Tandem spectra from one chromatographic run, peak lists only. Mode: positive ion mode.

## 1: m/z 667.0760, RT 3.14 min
110.072;406
120.084;82
129.102;618
130.102;81
136.061;156
141.104;76
148.060;90
173.126;271
187.144;144
196.109;108
201.126;97
213.083;85
230.116;125
242.185;144
253.093;137
301.156;86
312.047;96
343.237;87
349.179;105
355.168;97
368.120;80
372.142;77
387.193;82
396.111;81
505.169;121
546.232;77
558.032;78
577.269;85
584.334;79
614.335;109
622.025;1000
623.026;94
627.260;82
629.331;79
643.216;78
659.323;87

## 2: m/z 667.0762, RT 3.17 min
110.072;134
120.077;113
129.100;668
135.031;95
136.062;233
145.060;119
148.060;92
152.061;125
155.079;138
156.074;98
173.127;111
175.029;109
185.091;102
199.123;98
203.062;111
213.084;128
226.088;106
226.113;134
231.095;114
241.077;93
242.180;103
274.109;102
340.119;95
357.205;106
368.120;97
374.129;151
414.166;139
477.984;101
493.166;111
540.000;99
550.601;93
608.347;93
622.026;1000
622.110;118
623.033;314
665.317;95

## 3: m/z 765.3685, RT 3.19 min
110.071;755
122.069;91
157.095;139
175.118;286
181.105;204
209.102;457
238.130;96
248.117;132
249.130;113
252.101;99
258.110;117
266.125;137
287.135;107
337.159;114
337.196;501
338.201;184
348.180;106
365.192;607
366.194;109
367.171;99
395.169;100
408.232;227
436.233;442
488.280;228
489.284;132
622.296;172
651.803;144
652.306;222
652.816;101
687.338;112
687.828;93
688.363;133
695.973;105
716.824;109
745.379;211
765.368;1000

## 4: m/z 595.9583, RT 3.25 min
110.071;323
120.080;1000
129.100;623
130.067;226
133.061;292
136.074;472
139.090;250
143.116;229
156.074;265
159.078;489
169.096;360
173.095;258
177.102;319
181.096;221
185.090;250
195.076;367
205.100;348
208.108;358
213.120;287
217.077;238
226.117;255
241.083;260
243.172;277
244.091;389
244.166;248
267.113;226
286.095;221
287.136;212
311.182;238
314.093;292
323.212;248
337.147;234
341.182;224
429.170;265
465.203;265
526.272;275

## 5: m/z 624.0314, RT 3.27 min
477.988;52
540.004;140
558.015;38
622.029;1000

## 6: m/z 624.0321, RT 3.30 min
475.993;31
477.987;49
540.005;116
558.014;41
622.029;1000

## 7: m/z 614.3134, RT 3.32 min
110.070;332
116.067;325
129.102;1000
131.117;494
136.072;254
147.076;231
147.111;292
155.080;431
157.138;296
169.133;238
171.073;219
173.087;231
181.062;233
183.146;285
189.083;224
201.086;263
208.094;311
211.142;287
218.149;273
226.119;226
226.153;224
228.131;224
235.105;252
242.150;894
244.094;242
245.079;226
286.173;424
287.179;252
312.116;280
313.186;219
329.213;271
339.202;421
341.190;233
346.211;228
358.164;233
556.341;640

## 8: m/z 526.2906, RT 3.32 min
102.052;189
110.071;378
112.087;242
113.070;215
126.057;255
129.103;743
130.082;235
136.073;305
141.099;185
144.068;218
147.111;282
152.142;211
155.078;229
173.130;231
183.150;301
189.086;217
197.162;251
199.104;490
209.093;228
212.105;220
213.086;229
215.135;248
226.154;284
240.133;262
241.130;270
242.184;196
244.164;1000
245.168;257
255.146;205
256.128;183
290.096;468
291.099;217
309.191;217
416.228;185
447.234;204
507.306;187

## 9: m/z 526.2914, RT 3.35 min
105.068;143
110.070;170
112.093;194
116.070;148
129.064;210
129.102;733
130.084;307
136.066;200
147.114;218
155.083;311
157.059;162
169.137;141
187.106;283
189.085;413
197.163;210
198.125;140
203.070;234
212.140;160
215.137;335
217.079;261
226.153;324
235.106;143
240.093;141
240.133;170
243.134;205
244.164;1000
272.084;258
286.103;191
290.098;222
302.136;192
304.113;173
357.246;210
401.127;180
489.153;150
513.294;169
521.313;160

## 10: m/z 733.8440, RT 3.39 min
102.053;112
110.073;306
129.100;221
130.048;146
171.799;106
183.088;111
195.089;158
199.110;128
212.105;112
213.160;135
215.098;158
217.078;122
226.120;119
226.155;290
227.066;274
228.069;110
242.189;107
246.084;107
248.157;127
259.090;140
270.102;111
276.174;110
285.019;132
288.118;259
316.113;1000
317.111;115
349.206;191
387.148;690
429.227;196
455.395;114
486.215;250
509.576;110
513.663;103
592.247;142
644.299;128
724.337;132

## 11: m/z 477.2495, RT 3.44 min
104.052;399
110.072;429
119.044;489
129.064;352
129.103;1000
130.092;468
133.085;841
136.073;888
141.069;434
155.079;399
166.057;464
169.096;687
173.129;635
177.110;751
185.090;571
197.096;520
197.129;511
200.137;644
201.119;549
204.136;408
211.109;489
227.113;416
227.163;416
229.111;369
229.150;476
240.135;691
243.138;429
254.121;511
276.246;339
285.164;446
297.192;403
336.154;421
368.205;348
398.175;343
406.708;361
459.267;455

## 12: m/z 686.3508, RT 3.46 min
110.071;269
129.102;389
136.073;149
143.120;245
155.082;220
183.148;1000
185.091;180
189.087;162
195.111;188
199.116;215
203.102;471
211.143;540
227.104;242
227.147;202
228.136;268
230.113;179
231.095;362
240.130;161
244.089;177
258.110;277
284.163;191
300.162;168
302.162;194
312.151;152
327.167;173
328.150;217
355.194;362
380.175;155
441.227;211
466.241;167
567.299;155
571.307;248
571.804;256
580.775;161
602.009;155
683.331;202

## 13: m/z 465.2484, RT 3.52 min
110.070;211
120.082;213
127.051;219
127.088;141
129.101;390
130.084;154
136.075;343
141.101;240
147.111;388
155.120;163
156.103;181
173.054;233
173.132;143
174.061;124
187.106;1000
187.138;130
195.113;128
201.126;166
215.100;583
221.127;158
222.124;120
226.122;143
226.153;327
227.121;134
231.103;154
244.165;974
257.139;171
277.120;115
280.134;128
284.123;488
302.133;189
308.168;119
341.900;115
343.228;116
387.690;128
408.218;128

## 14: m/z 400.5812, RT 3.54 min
110.071;108
120.083;65
128.107;258
129.101;600
130.101;74
141.102;95
143.118;566
144.119;103
147.113;163
155.118;178
156.009;96
157.097;108
159.088;87
171.111;299
172.151;79
173.128;1000
173.159;69
174.131;69
182.128;67
183.119;90
185.125;62
197.165;73
199.108;63
201.124;133
203.129;65
210.123;65
226.117;90
228.132;255
228.172;81
235.111;64
242.186;163
245.114;72
256.165;99
262.137;224
301.186;70
327.202;77

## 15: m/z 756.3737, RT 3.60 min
102.056;89
110.069;75
129.067;116
129.102;1000
130.086;122
130.106;173
136.075;80
139.089;110
147.111;100
156.012;100
183.149;100
184.110;77
185.090;104
187.143;121
198.125;89
201.087;90
213.088;197
217.079;127
226.116;215
230.147;95
240.136;129
245.132;91
276.157;101
285.019;93
304.163;87
308.159;75
323.145;84
341.218;196
442.226;103
484.200;83
500.241;77
533.253;95
544.206;175
544.270;81
585.246;79
748.383;76

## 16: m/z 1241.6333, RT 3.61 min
129.103;1000
187.073;102
209.091;91
226.117;421
227.125;190
240.100;145
240.136;109
244.128;535
285.023;130
295.135;97
325.193;85
344.122;98
355.160;175
356.161;97
373.170;318
386.175;114
442.227;86
470.222;109
491.210;213
544.200;86
585.246;116
619.301;100
620.296;99
754.895;115
830.897;111
831.399;104
838.898;95
935.956;101
993.316;127
1067.552;85
1101.573;99
1131.570;99
1181.608;95
1215.093;111
1237.651;106
1241.632;952

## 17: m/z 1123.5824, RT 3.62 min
129.102;1000
130.103;172
213.091;275
226.119;342
231.830;154
244.129;709
276.158;208
285.018;288
313.145;141
336.274;165
355.158;264
373.169;253
373.225;175
386.201;148
387.179;141
404.212;195
533.262;159
544.218;190
586.235;146
594.811;163
607.334;132
703.921;154
755.750;141
757.389;208
761.241;159
914.444;143
942.407;150
1005.576;139
1022.331;166
1055.189;143
1058.239;143
1082.724;165
1092.573;146
1114.354;145
1121.738;152
1123.571;438

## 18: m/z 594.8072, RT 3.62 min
102.053;385
104.053;224
110.069;244
120.079;312
121.082;188
129.101;1000
136.072;323
147.110;228
156.010;284
157.136;219
159.093;273
159.113;240
173.126;226
186.083;220
197.127;236
208.116;197
209.093;195
213.083;195
215.137;271
226.121;350
238.130;195
240.130;226
241.083;220
242.150;186
244.132;219
254.155;255
259.090;246
302.164;188
307.002;458
308.998;302
315.133;203
321.171;188
403.212;211
425.215;240
480.243;263
544.569;205

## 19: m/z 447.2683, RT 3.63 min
102.058;168
110.069;139
115.085;152
120.082;256
127.086;239
129.104;733
136.071;136
141.105;242
148.060;128
152.058;143
153.104;196
155.081;226
159.093;150
173.129;244
175.086;142
175.114;149
179.073;123
183.111;246
187.107;307
187.147;149
189.094;159
197.123;212
201.123;1000
202.075;139
202.125;176
217.082;330
217.134;132
226.158;162
228.135;136
229.115;302
229.148;163
239.138;183
301.184;140
366.174;186
382.236;171
413.273;145

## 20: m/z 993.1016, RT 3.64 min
129.102;1000
130.105;100
155.082;77
183.150;92
187.070;114
198.121;97
226.120;351
227.118;71
240.132;166
244.127;275
257.197;70
258.108;72
258.145;117
292.112;102
313.185;174
341.148;100
344.128;138
355.159;176
373.173;106
415.162;115
424.215;76
439.224;82
470.226;77
491.208;83
521.233;73
544.202;129
545.206;78
585.243;70
643.309;72
656.357;80
826.422;77
830.906;96
831.400;93
935.965;109
991.461;70
993.100;123

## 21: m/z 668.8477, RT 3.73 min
110.070;101
112.087;100
129.102;278
136.073;102
141.101;91
147.078;83
155.080;107
157.095;304
166.084;77
171.076;112
171.111;155
173.095;81
183.112;122
185.159;77
187.072;108
201.127;97
202.085;72
205.100;138
217.079;96
226.117;155
227.061;83
240.140;94
242.111;141
253.120;83
258.103;90
268.160;109
301.191;75
312.049;74
396.228;74
483.251;71
533.263;80
600.319;80
610.313;86
622.026;1000
623.031;271
624.032;105

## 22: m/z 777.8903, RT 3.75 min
102.056;61
129.103;131
130.051;57
133.062;264
143.119;244
144.068;73
159.079;112
171.114;98
173.093;53
187.073;176
189.089;142
199.072;70
201.089;87
215.102;125
217.084;189
227.068;793
228.071;130
244.095;249
245.079;451
246.080;65
258.110;218
262.105;96
268.093;68
286.103;139
286.143;80
288.121;263
298.105;101
304.115;67
316.116;1000
317.119;166
333.142;57
369.143;63
387.154;457
388.155;77
405.168;72
520.191;58

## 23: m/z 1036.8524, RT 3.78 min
129.102;144
133.059;135
159.081;71
201.088;136
227.069;195
244.094;97
245.078;187
258.110;105
260.114;69
262.101;81
286.135;81
288.121;146
296.150;70
316.116;748
317.121;213
333.142;92
357.177;90
358.143;77
359.163;83
369.145;114
387.154;1000
388.157;151
413.282;73
486.226;190
591.228;70
654.153;75
699.457;71
843.709;70
925.794;69
990.183;69
1011.722;74
1016.520;107
1017.579;70
1031.845;88
1034.413;98
1036.852;139

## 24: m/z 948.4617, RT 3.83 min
129.102;69
133.061;63
143.117;56
159.076;50
169.096;55
171.112;31
187.069;135
189.087;60
199.070;38
215.100;36
217.081;51
227.065;402
228.070;45
245.075;253
258.108;101
286.104;32
286.140;32
288.118;244
289.121;53
298.102;46
301.149;168
304.116;38
316.114;1000
317.116;143
318.119;31
369.139;51
387.150;660
388.154;103
389.155;40
486.218;98
700.335;50
814.375;31
944.424;36
948.467;67

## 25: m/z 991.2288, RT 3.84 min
104.054;229
129.103;695
185.090;222
187.071;229
190.080;237
199.070;240
199.105;203
213.086;253
217.088;285
226.118;327
227.067;547
231.089;203
240.132;227
244.128;349
245.076;686
258.106;410
276.120;299
287.100;203
288.117;370
314.110;181
316.113;1000
387.149;887
388.150;185
415.170;242
473.198;185
530.187;218
543.349;196
589.251;198
619.315;218
740.575;179
815.453;181
871.401;183
886.371;185
958.480;299
967.443;185
971.045;198

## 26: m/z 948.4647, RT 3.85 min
112.041;34
129.101;109
133.061;56
141.101;35
143.117;51
159.077;51
169.096;63
171.114;43
187.071;91
189.083;46
217.083;58
227.066;378
228.068;49
240.134;36
245.076;234
246.078;44
258.107;105
286.103;75
288.119;186
289.120;67
298.102;49
301.151;152
302.155;40
304.110;43
316.113;1000
317.115;128
318.117;56
369.142;75
372.183;42
387.150;529
388.154;90
486.217;99
502.180;49
814.377;41
943.420;51
948.464;58

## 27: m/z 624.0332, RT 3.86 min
477.989;42
540.005;105
558.014;39
622.029;1000

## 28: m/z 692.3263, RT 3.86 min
102.055;313
114.058;228
116.066;214
129.066;202
129.102;1000
130.107;232
131.080;199
136.075;339
141.064;190
155.082;182
157.095;182
167.091;289
182.043;185
183.111;275
185.052;180
187.145;213
199.073;298
199.109;304
200.141;206
201.125;204
226.152;190
227.065;436
229.155;201
245.076;441
326.204;484
339.200;208
358.121;270
360.200;234
426.194;194
430.231;180
441.509;221
571.786;185
602.013;374
635.295;192
684.299;180
692.321;228

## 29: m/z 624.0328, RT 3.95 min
475.992;33
477.988;42
540.005;117
558.015;40
622.029;1000

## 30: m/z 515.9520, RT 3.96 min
120.079;843
129.067;192
129.102;1000
130.051;155
130.087;317
147.115;131
157.098;742
158.097;142
183.150;612
184.151;142
185.092;594
186.123;582
195.074;125
199.142;176
203.116;324
204.123;176
211.141;372
214.117;135
233.163;196
242.143;132
251.122;374
254.109;130
257.162;153
258.146;405
267.178;216
275.171;153
280.166;190
298.174;239
309.150;148
313.184;171
327.164;143
376.221;138
384.259;150
455.257;151
457.252;125
473.267;524

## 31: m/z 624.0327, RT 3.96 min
475.992;34
477.988;47
540.005;121
558.015;40
622.029;1000

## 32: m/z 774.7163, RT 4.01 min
129.065;190
129.101;1000
136.074;459
141.099;218
143.079;188
157.097;378
159.091;230
169.096;215
181.096;166
185.091;182
188.098;198
199.070;292
199.103;284
202.125;173
213.124;167
216.098;267
217.083;207
226.118;379
227.105;190
240.132;169
244.131;227
271.138;170
272.137;234
278.150;181
285.158;203
299.134;185
344.155;185
355.124;210
367.154;184
370.132;179
381.170;176
401.172;249
477.223;178
482.236;215
637.675;179
639.338;187

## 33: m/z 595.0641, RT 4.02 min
101.069;173
110.069;178
120.082;373
129.102;1000
130.051;166
130.087;191
133.062;216
136.072;245
147.073;164
148.060;292
155.114;224
157.096;263
167.079;151
172.113;248
173.128;198
181.098;231
183.146;213
185.092;240
187.107;319
187.141;166
197.129;169
201.122;270
203.085;166
214.116;209
215.102;221
216.096;243
217.136;555
227.104;219
230.114;191
235.107;160
275.168;163
275.192;163
287.118;212
296.121;198
378.199;151
527.454;179

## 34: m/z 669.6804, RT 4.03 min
110.070;273
120.082;119
129.104;245
136.074;182
141.104;165
152.058;151
159.091;139
169.096;210
171.076;157
173.130;119
183.111;131
185.088;129
187.072;120
211.107;171
217.083;120
226.113;138
226.154;181
227.103;288
229.118;194
240.132;135
244.126;212
280.158;145
282.105;126
303.139;145
306.150;125
312.151;125
333.150;120
355.189;138
357.189;146
412.206;120
438.192;141
540.003;155
544.276;122
602.040;137
622.028;1000
623.030;199

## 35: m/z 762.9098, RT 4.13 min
110.068;499
129.101;1000
136.073;499
143.081;263
155.078;224
159.089;351
181.096;266
187.072;275
195.108;335
199.108;363
203.119;296
216.093;245
223.106;291
235.113;270
240.132;275
270.125;293
290.148;240
343.157;259
385.146;254
394.207;270
397.243;395
398.254;312
434.728;236
459.232;326
467.741;344
468.238;226
475.194;259
502.193;245
502.421;224
516.274;480
564.798;370
565.296;268
596.351;224
607.754;268
676.342;231
688.399;286

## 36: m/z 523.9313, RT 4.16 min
110.072;336
120.081;294
127.088;172
129.100;1000
130.068;269
136.074;183
156.132;154
157.104;249
159.092;154
159.116;161
167.084;212
171.071;170
171.111;179
175.117;194
187.109;177
199.107;516
201.122;203
216.133;150
226.119;252
226.157;256
229.092;154
240.129;494
245.169;208
268.092;150
283.000;148
284.118;152
287.135;163
298.139;225
301.185;183
321.235;152
352.174;210
391.209;221
392.192;177
424.748;163
446.921;150
470.271;203

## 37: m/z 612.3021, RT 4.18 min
110.070;318
120.080;288
127.085;187
129.103;241
136.075;325
143.116;124
147.114;187
159.081;111
159.118;98
166.060;246
167.078;100
169.094;132
169.130;117
181.058;99
185.092;182
187.106;216
192.100;112
193.094;101
197.168;105
201.121;154
207.127;103
215.100;275
231.095;129
235.116;333
237.122;1000
238.125;192
246.181;217
252.128;139
265.119;212
266.145;141
284.122;103
286.136;110
364.185;99
369.153;104
382.185;161
412.229;124

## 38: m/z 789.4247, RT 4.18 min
110.071;620
111.075;252
119.048;249
129.100;605
136.073;327
155.081;296
171.076;307
173.128;249
177.103;227
183.113;236
187.103;453
199.104;254
201.120;428
212.099;247
225.089;234
226.150;543
229.099;241
230.115;223
241.078;230
258.143;267
264.145;227
285.153;227
288.145;223
294.146;223
356.165;419
374.171;364
383.221;225
385.135;236
534.714;230
542.313;249
543.239;269
611.308;249
615.315;234
647.281;249
714.365;221
789.424;1000

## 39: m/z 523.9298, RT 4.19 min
104.056;397
110.069;373
116.069;278
120.080;646
127.051;431
128.088;363
129.064;394
129.103;1000
136.074;320
147.111;566
153.064;426
155.085;336
156.103;405
159.089;466
159.111;587
171.076;373
173.055;320
175.114;317
181.129;344
183.148;460
187.109;278
201.123;833
219.085;370
226.153;648
240.132;331
266.153;294
283.174;365
284.087;304
295.142;315
298.139;323
301.186;625
369.204;341
415.185;283
429.276;286
470.276;339
501.304;304

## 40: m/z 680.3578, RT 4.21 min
102.053;394
110.072;323
120.079;507
129.063;215
129.101;1000
130.048;458
133.827;222
136.078;260
139.053;292
155.080;224
157.100;241
183.116;211
185.095;351
185.126;228
186.090;260
186.125;346
187.072;239
187.106;232
195.086;254
198.123;228
201.086;215
201.121;735
216.097;226
226.115;237
227.110;211
235.116;232
237.132;213
240.134;383
246.102;239
259.093;215
310.104;219
347.180;222
403.207;254
504.719;250
544.271;282
595.318;215

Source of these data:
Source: Homo sapiens
MS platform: maXis
Method: aqueous extract, maXis
Material: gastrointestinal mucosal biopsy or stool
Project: Human dataset
Accession: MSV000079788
